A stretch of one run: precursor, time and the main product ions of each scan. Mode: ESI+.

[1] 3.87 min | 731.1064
147.116	14
152.056	11
153.097	11
228.157	12
241.146	13
254.158	13
261.033	15
261.065	15
297.346	14
302.172	13
327.174	12
338.934	12
353.181	14
355.065	20
357.073	20
368.194	11
375.154	11
377.046	100
378.056	31
379.056	11
379.099	15
399.047	17
403.131	17
426.234	12
448.919	11
489.307	12
518.034	11
519.528	15
522.613	14
530.019	11
542.998	12
552.900	11
589.080	13
662.499	11
689.032	11
697.227	12

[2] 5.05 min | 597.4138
93.875	12
132.101	11
133.107	11
134.078	10
185.136	11
189.079	9
199.142	9
209.132	10
227.185	10
236.125	12
237.168	10
241.189	11
241.245	10
259.042	14
266.177	9
292.169	10
298.173	9
302.181	22
319.241	33
337.250	46
338.249	11
356.255	10
367.222	9
385.192	10
412.283	100
413.292	18
414.293	14
430.300	64
438.239	10
448.308	9
466.318	19
479.703	15
488.293	19
488.331	9
504.259	39
527.208	10

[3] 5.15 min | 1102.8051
86.109	9
120.076	13
247.140	13
354.950	12
373.987	10
426.993	10
457.211	10
482.940	17
540.917	40
541.917	31
542.020	10
542.913	87
543.914	18
544.904	11
544.937	15
560.892	73
561.907	19
562.894	100
562.968	16
563.898	35
563.962	13
564.325	10
564.901	67
564.972	9
565.905	16
566.904	11
569.166	10
581.903	10
582.895	23
605.944	14
670.930	10
827.004	11
827.307	13
868.862	10
915.821	12
918.964	12

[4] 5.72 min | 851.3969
49.946	11
142.939	9
204.087	10
219.103	12
269.127	11
273.965	12
278.242	9
292.186	12
302.158	12
307.217	13
314.877	11
348.861	10
357.870	8
371.045	12
385.192	11
394.142	9
427.051	18
436.763	9
437.195	100
437.907	10
438.203	31
439.198	10
440.853	9
472.306	12
475.000	9
477.950	11
501.175	9
521.101	11
533.090	12
565.119	10
614.918	12
636.186	10
770.609	10
777.056	10
803.340	12
816.214	10

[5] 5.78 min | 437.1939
83.047	12
110.063	10
120.081	20
135.084	17
139.918	12
158.908	14
161.099	13
164.931	12
179.119	12
181.091	12
191.068	15
193.049	13
198.153	14
203.012	11
205.966	12
209.116	15
221.106	14
228.972	9
243.039	11
243.175	9
249.125	10
263.089	9
267.057	12
267.233	15
280.139	10
285.219	13
293.207	11
295.000	9
303.120	22
313.038	12
328.196	11
337.231	10
343.178	13
369.290	10
411.847	12
437.194	100

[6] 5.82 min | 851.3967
144.928	6
155.107	9
186.085	8
197.083	7
197.114	7
243.200	7
254.129	7
291.816	7
345.909	6
417.160	6
418.172	6
423.203	10
432.239	8
435.315	8
436.813	8
437.194	100
437.262	6
438.198	49
439.200	10
439.239	6
441.266	9
477.125	8
505.171	7
508.953	6
511.058	6
537.118	8
568.105	7
586.247	7
603.633	7
608.875	7
675.031	6
683.959	6
685.010	7
704.294	6
801.251	7
807.984	7

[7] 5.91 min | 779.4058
95.082	15
151.114	10
179.218	9
184.072	19
216.144	9
223.245	11
240.119	11
245.228	12
263.233	20
264.243	14
282.249	9
298.271	9
299.279	9
303.229	100
304.229	34
320.713	10
321.242	11
327.084	14
339.209	11
349.203	11
363.207	11
363.291	9
381.234	9
389.056	10
398.935	10
404.701	11
408.147	9
415.201	10
437.186	22
438.194	10
440.306	8
453.149	8
459.148	9
491.120	11
509.249	10
671.405	9

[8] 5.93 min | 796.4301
111.093	9
142.939	16
177.111	8
184.072	9
243.100	9
284.967	7
297.031	9
303.229	100
303.302	12
304.234	31
305.227	9
321.186	8
337.202	13
375.165	10
384.178	7
385.199	7
401.194	7
407.248	8
417.167	10
419.169	8
421.197	10
421.234	8
423.174	13
437.193	26
437.257	9
453.163	7
457.216	11
483.157	8
491.124	9
533.121	7
578.207	7
579.350	7
599.436	8
697.384	8
718.305	7
793.404	10

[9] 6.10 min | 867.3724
119.089	15
173.055	13
186.073	16
207.993	10
261.923	11
266.908	15
291.137	13
301.975	13
326.714	10
341.317	17
371.333	11
386.101	10
393.314	16
416.211	13
431.078	10
437.192	22
451.268	10
452.210	12
453.167	100
454.169	28
455.170	11
471.208	10
493.188	12
524.974	11
546.761	11
581.329	15
587.234	13
599.099	12
604.527	10
605.540	14
606.550	10
607.546	21
685.317	10
709.103	13
728.024	10
771.337	11

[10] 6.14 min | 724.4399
164.924	11
176.120	5
186.141	6
202.081	8
212.237	7
223.203	6
254.243	5
256.139	6
266.180	9
268.185	6
282.148	6
285.024	6
295.191	5
301.722	6
310.228	7
314.161	7
321.204	5
415.220	6
417.221	5
423.178	6
437.195	100
437.287	5
438.197	51
438.668	5
439.202	14
440.192	5
445.287	6
452.108	7
453.162	11
455.250	5
467.035	6
484.937	6
530.247	8
537.859	7
571.003	6
684.234	5

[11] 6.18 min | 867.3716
124.994	4
204.093	4
263.125	4
275.184	4
299.193	4
321.286	4
347.141	4
400.465	4
403.039	4
426.201	4
437.191	14
438.202	12
440.193	4
450.251	4
450.909	4
451.146	6
453.167	100
454.174	29
455.166	19
457.196	5
467.461	7
494.257	5
512.200	4
545.256	4
605.632	5
606.547	4
607.551	7
607.607	5
609.669	4
641.793	6
663.456	4
683.321	4
719.009	4
739.233	4
767.240	5
864.678	4

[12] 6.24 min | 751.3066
164.916	10
184.075	12
186.068	9
198.181	13
204.087	11
217.086	9
248.802	9
259.135	13
263.015	11
263.163	12
264.277	10
278.886	11
279.261	13
295.119	10
333.192	11
335.210	12
336.319	11
337.110	40
337.213	17
337.311	10
338.106	17
339.123	11
358.943	11
359.218	13
372.172	11
437.196	100
437.258	10
438.192	64
438.262	10
444.772	12
497.794	11
588.757	10
600.292	12
654.658	10
729.311	11
736.296	11

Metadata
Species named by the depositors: Pseudomonas aeruginosa group
Instrument: maXis
Study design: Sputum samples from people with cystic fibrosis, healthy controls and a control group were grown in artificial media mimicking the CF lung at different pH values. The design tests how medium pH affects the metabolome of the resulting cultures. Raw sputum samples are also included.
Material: sputum culture in artificial CF medium
Setting: pH 6.5
Project: WinCF pH Experiments
MassIVE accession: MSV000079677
